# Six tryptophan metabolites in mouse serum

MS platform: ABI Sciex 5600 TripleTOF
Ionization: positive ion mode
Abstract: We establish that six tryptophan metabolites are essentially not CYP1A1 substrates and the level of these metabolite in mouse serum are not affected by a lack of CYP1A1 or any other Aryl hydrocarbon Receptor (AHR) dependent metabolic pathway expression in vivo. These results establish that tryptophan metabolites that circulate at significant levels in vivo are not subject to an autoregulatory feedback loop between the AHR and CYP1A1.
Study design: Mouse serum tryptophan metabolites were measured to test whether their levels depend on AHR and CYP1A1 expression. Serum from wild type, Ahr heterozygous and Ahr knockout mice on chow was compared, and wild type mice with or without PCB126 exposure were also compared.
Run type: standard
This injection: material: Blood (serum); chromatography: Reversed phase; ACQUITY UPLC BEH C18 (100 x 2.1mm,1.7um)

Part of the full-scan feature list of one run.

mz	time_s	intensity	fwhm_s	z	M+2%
199.0935	730	1.0e2	60	-	-
69.0126	730	1.0e2	36	-	-
108.9608	730	9.9e1	73	-	-
417.1634	733	7.3e1	26	-	-
304.1746	736	3.9e2	8	-	-
431.2611	736	2.9e2	10	-	-
294.2031	736	2.1e2	21	-	-
335.2169	736	1.4e2	36	-	-
657.2347	736	1.3e2	13	-	-
134.0804	736	6.8e1	23	-	-
149.0222	738	7.6e2	10	-	-
542.3206	738	3.2e2	34	-	-
113.0593	738	1.8e2	21	-	-
136.1113	738	1.3e2	117	-	-
365.1360	738	1.2e2	18	-	-
128.9555	741	2.2e2	13	-	-
623.2920	741	1.7e2	10	-	-
279.1563	741	1.6e2	31	-	-
480.2786	743	5.3e2	16	-	-
55.0084	743	2.0e2	44	-	-
267.1555	743	1.0e2	36	-	-
529.2585	746	5.5e2	13	-	-
239.1643	749	2.3e2	18	-	-
243.8841	749	1.8e2	44	-	-
193.1573	749	1.5e2	26	-	-
309.1653	749	1.2e2	23	-	-
184.0569	751	2.7e2	10	-	-
569.3422	751	2.2e2	34	-	-
128.1065	751	2.1e2	41	-	-
353.2265	751	1.8e2	21	-	-
879.4990	751	1.3e2	16	-	-
548.2724	754	4.6e2	16	-	-
437.2694	756	4.7e2	16	-	-
421.2649	756	2.3e2	13	-	-
285.1308	756	1.6e2	57	-	-
321.2055	756	1.3e2	13	-	-
860.6035	759	3.4e2	8	-	-
545.3418	759	3.0e2	21	-	-
437.7802	759	2.3e2	18	-	-
437.2366	759	2.3e2	47	-	-
349.1977	762	4.3e2	21	-	-
217.1046	762	4.3e2	80	-	-
817.0588	762	4.3e2	23	-	-
508.3669	762	3.7e2	16	-	-
366.1389	762	3.6e2	21	-	-
892.8714	762	2.8e2	21	-	-
518.3192	762	2.4e2	23	-	-
70.9908	762	1.3e2	54	-	-
373.2220	764	3.0e2	26	-	-
916.5406	764	2.6e2	13	-	-
878.4992	764	2.6e2	31	-	-
211.1686	764	1.8e2	26	-	-
99.9685	764	1.8e2	49	-	-
882.4898	767	4.5e2	23	-	-
397.3292	767	4.0e2	34	-	-
435.2737	767	3.8e2	21	-	-
338.1717	767	3.3e2	18	-	-
323.1829	767	2.9e2	26	-	-
329.1566	767	2.8e2	31	-	-
816.8174	767	2.8e2	16	-	-
350.2540	769	7.7e2	16	-	-
823.5897	769	6.9e2	21	-	-
822.0620	769	5.4e2	18	-	-
481.2598	769	5.2e2	23	-	-
524.2708	769	5.1e2	10	-	-
770.5995	769	4.9e2	13	-	-
797.0747	769	4.5e2	18	-	-
623.2934	769	3.7e2	16	-	-
186.2214	769	3.2e2	21	-	-
603.5320	769	3.2e2	26	-	-
125.9627	769	2.5e2	28	-	-
194.1171	769	2.3e2	23	-	-
893.5579	772	7.5e2	34	-	-
833.0781	772	7.1e2	13	1	-
423.7640	772	5.3e2	23	-	-
414.2785	772	3.0e2	23	-	-
405.7880	772	2.2e2	23	-	-
547.3566	774	4.4e2	16	-	-
334.1593	774	3.8e2	23	-	-
487.2367	774	3.2e2	31	-	-
528.3058	777	6.4e2	18	-	-
825.5642	777	5.8e2	23	-	-
878.5623	777	5.4e2	31	-	-
840.0700	777	4.8e2	18	-	-
449.2562	777	3.6e2	18	-	-
868.5386	780	7.5e2	23	-	-
802.5551	780	7.2e2	16	2	-
796.7441	780	6.0e2	18	-	-
429.7656	780	4.8e2	26	-	-
956.5083	780	4.8e2	34	-	-
333.2052	780	4.2e2	31	-	-
865.5282	785	8.0e2	18	-	-
471.7279	785	5.7e2	34	-	-
623.2838	785	5.2e2	28	-	-
425.7826	785	5.1e2	47	-	-
309.2070	785	4.8e2	18	-	-
266.1721	785	4.6e2	26	-	-
78.9989	785	3.6e2	31	-	-
400.2704	787	7.3e2	31	-	-
429.2654	787	6.6e2	31	-	-
404.7877	787	6.2e2	44	-	-
770.5613	790	7.3e2	28	-	-
404.7926	790	6.5e2	36	-	-
802.6013	790	5.7e2	23	-	-
138.9791	790	3.2e2	44	-	-
825.5512	793	8.4e2	28	-	-
796.5767	793	8.3e2	13	-	-
544.3365	793	8.3e2	36	-	-
437.2800	793	7.9e2	49	-	-
371.3176	793	5.7e2	34	-	-
504.3048	793	4.0e2	23	-	-
890.0246	793	3.5e2	21	-	-
184.0734	795	4.2e2	13	-	-
827.0680	798	8.5e2	28	-	-
443.3338	798	6.8e2	13	-	-
807.0748	798	4.0e2	36	-	-
363.1789	800	7.6e2	26	-	-
335.1588	800	4.7e2	16	-	-
108.0802	800	4.6e2	80	-	-
184.9851	803	4.7e2	47	-	-
772.5758	806	8.1e2	28	-	-
337.2337	806	6.7e2	28	-	-
100.9563	806	5.9e2	13	-	-
485.2326	808	7.9e2	39	-	-
834.0818	808	6.4e2	18	-	-
53.0133	808	2.5e2	28	-	-
839.6138	811	8.5e2	13	-	-
340.1847	811	5.4e2	31	-	-
340.1670	813	7.5e2	10	-	-
848.6118	816	6.7e2	36	-	-
341.1659	826	7.4e2	23	-	-
906.5695	826	7.2e2	21	-	-
78.9982	826	5.9e2	23	-	-
388.9454	829	4.0e2	31	-	-
405.2878	831	7.0e2	28	-	-
115.9635	834	6.0e2	41	-	-
250.1780	837	6.2e2	41	-	-
99.9681	837	5.1e2	16	-	-
150.1260	839	7.4e2	18	-	-
85.9401	842	4.3e2	70	-	-
387.8479	844	7.5e2	21	-	-
182.9604	844	6.7e2	13	-	-
804.5538	844	6.2e2	28	-	-
101.9629	844	5.2e2	34	-	-
128.1062	844	4.1e2	16	-	-
97.9998	850	4.9e2	28	-	-
404.7937	852	7.2e2	21	-	-
69.9929	852	6.7e2	13	-	-
100.9554	852	5.8e2	18	-	-
79.9967	852	2.7e2	18	-	-
865.0196	855	6.4e2	18	-	-
108.0810	855	4.8e2	41	-	-
158.9607	857	5.2e2	10	-	-
84.9943	860	7.3e2	52	-	-
406.3360	860	7.0e2	18	-	-
441.2088	863	6.1e2	47	-	-
140.9960	863	5.9e2	26	-	-
814.6568	865	7.8e2	31	-	-
391.2804	868	6.9e2	21	-	-
118.0854	873	5.0e2	28	-	-
70.9900	873	4.0e2	21	-	-
821.8831	875	8.0e2	23	-	-
250.1754	875	5.9e2	34	-	-
213.1103	875	4.8e2	21	-	-
387.5745	875	4.1e2	39	-	-
138.9709	875	3.9e2	21	-	-
85.9933	875	2.2e2	28	-	-
387.8473	878	7.7e2	18	-	-
390.0118	878	2.9e2	18	-	-
123.0804	878	2.6e2	16	-	-
98.9608	881	7.3e2	114	-	-
708.5147	881	6.1e2	26	-	-
848.6132	883	7.9e2	23	-	-
128.9602	883	5.5e2	41	-	-
79.9963	883	3.4e2	13	-	-
182.9608	886	3.0e2	31	-	-
341.1763	888	7.9e2	26	-	-
136.1120	888	6.4e2	26	-	-
195.0995	888	6.2e2	10	-	-
399.3055	891	6.6e2	18	-	-
61.0396	891	2.9e2	23	-	-
409.2551	894	6.0e2	18	-	-
184.9851	894	3.9e2	49	-	-
84.4956	894	2.6e2	36	-	-
101.9645	896	2.6e2	18	-	-
126.9628	899	8.4e2	39	-	-
90.5068	899	4.8e2	62	-	-
138.9787	899	4.6e2	18	-	-
444.7616	901	5.8e2	26	-	-
98.9966	901	2.2e2	34	-	-
100.9566	904	8.1e2	16	-	-
756.5789	904	7.4e2	10	-	-
501.3684	904	6.0e2	21	-	-
320.1629	904	3.2e2	16	-	-
385.1673	907	8.4e2	26	-	-
99.9673	907	5.4e2	21	-	-
773.6490	909	6.9e2	13	-	-
861.5988	912	7.9e2	23	-	-
158.9618	912	3.7e2	26	-	-
814.0540	914	7.8e2	23	-	-
115.9629	914	5.0e2	16	-	-
406.8332	920	8.2e2	36	-	-
79.9961	920	3.1e2	21	-	-
243.8811	922	7.4e2	18	-	-
400.7709	922	6.1e2	13	-	-
78.9987	922	5.6e2	36	-	-
424.7668	925	7.1e2	23	-	-
145.9530	925	5.2e2	23	-	-
876.6078	925	5.0e2	10	-	-
85.9405	927	4.9e2	91	-	-
371.3147	930	7.8e2	26	-	-
133.9292	930	2.9e2	21	-	-
123.0802	932	2.1e2	28	-	-
69.9925	935	8.4e2	13	-	-
825.6306	935	6.8e2	16	-	-
320.1623	935	5.0e2	18	-	-
865.5330	938	7.3e2	26	-	-
99.9684	938	5.6e2	75	-	-
332.2096	938	2.9e2	18	-	-
826.0546	940	7.5e2	47	-	-
125.9644	940	3.8e2	21	-	-
833.0879	943	8.1e2	13	-	-
399.3076	943	7.4e2	21	-	-
472.7240	943	4.6e2	18	-	-
126.9630	945	8.3e2	39	-	-
824.5477	945	7.5e2	34	-	-
108.0799	945	4.5e2	104	-	-
184.0718	951	8.1e2	31	-	-
138.9773	951	5.2e2	36	-	-
195.1013	951	5.2e2	60	-	-
150.1267	951	3.5e2	65	-	-
70.9910	953	3.0e2	39	-	-
385.1658	956	8.5e2	21	-	-
829.0728	956	8.3e2	21	-	-
766.6079	956	6.2e2	21	-	-
425.2782	961	7.9e2	31	-	-
361.1697	961	7.3e2	31	-	-
836.0589	961	6.7e2	39	-	-
118.0853	964	5.5e2	67	-	-
182.9624	964	5.2e2	31	-	-
136.1122	964	4.7e2	28	-	-
854.5652	966	8.1e2	23	-	-
823.5879	966	5.3e2	18	-	-
771.6112	971	8.5e2	36	-	-
434.2992	971	6.6e2	18	-	-
766.5314	971	5.4e2	16	-	-
391.2825	974	7.4e2	73	-	-
143.9584	974	6.9e2	60	-	-
508.3616	974	6.7e2	16	-	-
399.3018	974	6.3e2	18	-	-
910.5030	976	7.6e2	36	-	-
341.1739	976	7.1e2	21	-	-
78.9981	976	4.2e2	26	-	-
827.5959	982	6.2e2	28	-	-
810.0361	982	6.1e2	23	-	-
217.1045	982	6.0e2	23	-	-
60.0441	982	5.3e2	259	-	-
789.5319	984	8.2e2	23	-	-
829.5629	984	7.6e2	47	-	-
391.7832	984	6.4e2	47	-	-
184.9834	984	4.8e2	34	-	-
827.6346	987	8.4e2	18	-	-
822.0870	987	6.5e2	34	-	-
828.5493	987	5.3e2	21	-	-
480.3366	989	7.1e2	26	-	-
933.5193	989	6.5e2	13	-	-
812.7115	989	6.4e2	26	-	-
425.2757	989	6.1e2	18	-	-
195.1002	992	7.2e2	21	-	-
824.5596	992	5.9e2	28	-	-
851.5063	992	5.6e2	16	-	-
820.5697	992	4.3e2	18	-	-
425.7841	997	8.2e2	47	2	-
888.5113	997	7.4e2	18	-	-
432.7667	1000	7.3e2	26	-	-
842.5831	1000	5.5e2	21	-	-
822.0681	1000	3.7e2	21	-	-
759.1739	1002	8.0e2	28	-	-
848.5524	1002	7.7e2	26	-	-
766.5246	1002	7.3e2	10	-	-
810.0121	1002	7.0e2	26	-	-
864.6205	1002	6.2e2	21	-	-
901.7057	1002	5.6e2	18	-	-
820.0732	1002	5.3e2	18	-	-
434.7986	1002	5.3e2	26	-	-
614.4768	1002	3.9e2	16	-	-
838.5588	1008	8.4e2	21	-	-
436.7796	1008	7.8e2	13	-	-
800.5562	1008	7.4e2	23	-	-
526.4293	1010	8.4e2	13	-	-
128.9605	1010	2.9e2	34	-	-
826.6238	1013	8.3e2	28	-	-
826.0449	1013	7.9e2	26	-	-
842.6068	1013	7.2e2	31	-	-
575.4096	1013	7.0e2	16	-	-
408.2557	1013	6.6e2	28	-	-
78.9985	1013	2.9e2	13	-	-
703.5462	1015	4.9e2	21	-	-
436.2570	1015	4.7e2	21	-	-
701.5597	1015	3.6e2	23	-	-
508.3596	1018	7.5e2	31	-	-
842.5243	1021	8.1e2	16	-	-
828.6115	1021	7.7e2	21	-	-
934.5214	1021	6.2e2	21	-	-
888.5362	1023	6.8e2	16	-	-
320.1653	1023	5.1e2	23	-	-
800.5467	1026	7.8e2	41	-	-
864.5102	1026	7.7e2	23	-	-
883.5019	1026	7.1e2	26	-	-
758.1882	1026	6.9e2	26	-	-
108.0801	1026	5.5e2	117	-	-
158.9609	1026	4.4e2	36	-	-
803.0637	1028	8.4e2	23	-	-
933.5237	1028	8.3e2	26	-	-
338.3418	1028	6.1e2	10	-	-
115.9630	1028	4.5e2	36	-	-
217.1053	1031	4.4e2	23	-	-
384.3248	1033	8.3e2	65	-	-
793.0564	1033	8.3e2	28	-	-
871.8756	1033	8.0e2	21	-	-
436.7730	1033	7.8e2	21	-	-
828.5838	1033	7.4e2	18	-	-
834.0656	1033	3.9e2	26	-	-
816.6239	1036	8.4e2	31	-	-
790.5369	1036	7.9e2	13	-	-
126.9630	1036	7.5e2	36	-	-
731.5858	1036	7.3e2	26	-	-
392.2840	1036	7.2e2	52	-	-
756.5709	1039	6.6e2	36	-	-
823.0970	1039	4.8e2	26	-	-
798.6321	1041	8.4e2	21	-	-
877.5183	1041	3.7e2	39	-	-
393.2907	1044	8.3e2	23	-	-
339.2893	1044	7.5e2	34	-	-
743.5745	1044	6.7e2	18	-	-
841.0611	1044	6.1e2	28	-	-
432.2632	1046	7.4e2	23	-	-
391.8338	1046	6.5e2	73	-	-
436.2673	1046	6.2e2	109	-	-
445.7591	1046	5.5e2	18	-	-
876.5745	1046	5.3e2	23	-	-
69.9930	1046	4.5e2	171	-	-
709.5146	1046	3.6e2	21	-	-
828.0590	1049	7.9e2	47	-	-
848.5500	1049	7.7e2	88	-	-
828.5964	1049	7.4e2	21	-	-
901.5159	1049	5.9e2	21	-	-
365.1895	1049	5.8e2	18	-	-
799.5401	1049	5.7e2	36	-	-
126.9604	1052	7.7e2	93	-	-
392.2277	1052	6.7e2	21	-	-
686.8965	1054	7.5e2	23	-	-
814.6806	1054	7.3e2	31	-	-
480.3306	1054	6.5e2	23	-	-
434.7963	1054	5.1e2	13	-	-
759.5968	1054	5.0e2	23	-	-
90.5067	1054	3.9e2	101	-	-
371.3145	1057	8.2e2	31	-	-
409.7524	1057	7.8e2	36	-	-
399.3052	1057	6.7e2	21	-	-
305.2466	1057	6.4e2	16	-	-
100.9564	1057	4.8e2	41	-	-
115.9627	1057	3.5e2	16	-	-
808.0159	1059	8.4e2	18	-	-
826.6016	1059	7.2e2	16	-	-
805.0636	1062	8.0e2	28	-	-
790.5427	1062	7.7e2	16	-	-
136.1112	1062	3.7e2	18	-	-
125.9630	1062	2.8e2	36	-	-
820.5815	1065	8.1e2	18	-	-
480.3395	1065	5.5e2	28	-	-
847.6361	1065	4.8e2	21	-	-
400.3398	1065	4.1e2	26	-	-
920.2047	1067	7.6e2	41	-	-
228.1951	1067	6.3e2	96	-	-
467.3731	1067	5.8e2	49	-	-
420.2662	1067	5.5e2	26	-	-
801.6755	1070	8.1e2	39	-	-
605.5433	1070	7.5e2	23	-	-
607.5678	1070	4.4e2	28	-	-
425.3104	1070	3.9e2	26	-	-
138.9787	1070	3.7e2	36	-	-
380.2095	1072	7.3e2	26	-	-
810.0753	1072	6.3e2	23	-	-
906.5079	1072	4.3e2	13	-	-
441.2080	1075	7.0e2	96	-	-
407.2539	1075	6.2e2	57	-	-
780.0532	1075	5.7e2	21	-	-
458.7215	1075	5.2e2	21	-	-
756.5728	1077	8.0e2	10	-	-
809.0143	1077	6.0e2	28	-	-
432.7635	1077	5.5e2	16	-	-
935.5189	1077	5.3e2	31	-	-
182.9607	1077	4.8e2	91	-	-
862.5295	1077	4.3e2	18	-	-
829.6139	1080	8.2e2	36	-	-
844.5200	1080	7.8e2	13	-	-
798.5426	1080	7.0e2	65	-	-
927.7218	1083	7.2e2	21	-	-
748.5775	1083	6.9e2	16	-	-
